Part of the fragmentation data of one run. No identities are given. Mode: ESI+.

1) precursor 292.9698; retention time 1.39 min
above 30% of base peak: 213.0132
10-30%: 195.0028 / 292.9712
below 10%: 90.9771 / 228.9196 / 232.9283 / 266.0883 / 205.0618 / 167.1238 / 131.1492

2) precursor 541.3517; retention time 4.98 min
above 30% of base peak: 214.0385 / 482.2781 / 242.0331
10-30%: 196.0279 / 172.0278 / 232.0491 / 436.2734 / 260.0436
below 10%: 190.0387 / 237.0541 / 97.9918 / 200.0224 / 394.2613 / 154.0177 / 412.2722 / 170.0134

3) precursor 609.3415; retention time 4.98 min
above 30% of base peak: 222.0046 / 240.0149 / 264.0153
10-30%: 420.3074 / 341.1002
below 10%: 462.4181 / 583.8259 / 219.2495 / 149.9276

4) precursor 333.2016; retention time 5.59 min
above 30% of base peak: 333.2009
10-30%: 287.1949
below 10%: 91.0546 / 309.9131 / 305.2095 / 138.8488 / 223.7888 / 153.1920

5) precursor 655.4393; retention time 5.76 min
above 30% of base peak: 367.2086 / 655.4391 / 267.1201
10-30%: 349.1983 / 311.2189
below 10%: 331.1882 / 249.1106 / 385.2202 / 321.2043 / 619.3514 / 369.2233 / 637.4324 / 313.1774

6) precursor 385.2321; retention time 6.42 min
above 30% of base peak: 339.2265 / 385.2312
10-30%: 324.3257
below 10%: 309.9100 / 367.2243 / 173.9207

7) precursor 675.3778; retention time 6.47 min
above 30% of base peak: 289.0743 / 387.1471
10-30%: 225.0433 / 207.0330 / 197.0480 / 657.3683 / 271.0639 / 369.1367 / 405.1571 / 247.0645
below 10%: 239.0592 / 307.0866 / 213.0437 / 223.0278 / 179.0389 / 221.0480 / 183.0335 / 259.0642

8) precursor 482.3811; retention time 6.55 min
above 30% of base peak: 395.3127 / 379.3179
10-30%: 482.3813

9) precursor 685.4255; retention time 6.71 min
above 30% of base peak: 287.1955 / 685.4247 / 333.2015
10-30%: 389.1944 / 211.0703 / 667.4088 / 397.1949 / 315.1895
below 10%: 213.0506 / 379.1857 / 297.1076 / 86.9724 / 273.1114

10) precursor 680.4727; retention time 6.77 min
above 30% of base peak: 81.0704 / 91.0547 / 169.1010 / 95.0860 / 119.0857 / 93.0703 / 105.0703 / 123.0804 / 187.1114 / 121.0649 / 131.0855 / 79.0548 / 145.1012 / 121.1013 / 135.1169 / 155.0853 / 143.0854 / 107.0858

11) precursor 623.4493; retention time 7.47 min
above 30% of base peak: 335.2189 / 623.4497 / 311.2179
10-30%: 235.1299
below 10%: 309.9091 / 317.2088 / 353.2302 / 309.8618 / 577.9645 / 258.8156 / 97.9055 / 114.9971 / 189.9449 / 128.9272

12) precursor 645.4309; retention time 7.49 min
above 30% of base peak: 287.1957 / 645.4303 / 333.2007
10-30%: 357.2015 / 627.4165 / 257.1122
below 10%: 315.1895

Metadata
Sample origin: Stachytarpheta cayennensis
Acquired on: Q Exactive
Method: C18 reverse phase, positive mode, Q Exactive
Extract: methanol-water (4:1)
Latitude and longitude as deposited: 21.64 N, 158.07 W
Material: plant
Title: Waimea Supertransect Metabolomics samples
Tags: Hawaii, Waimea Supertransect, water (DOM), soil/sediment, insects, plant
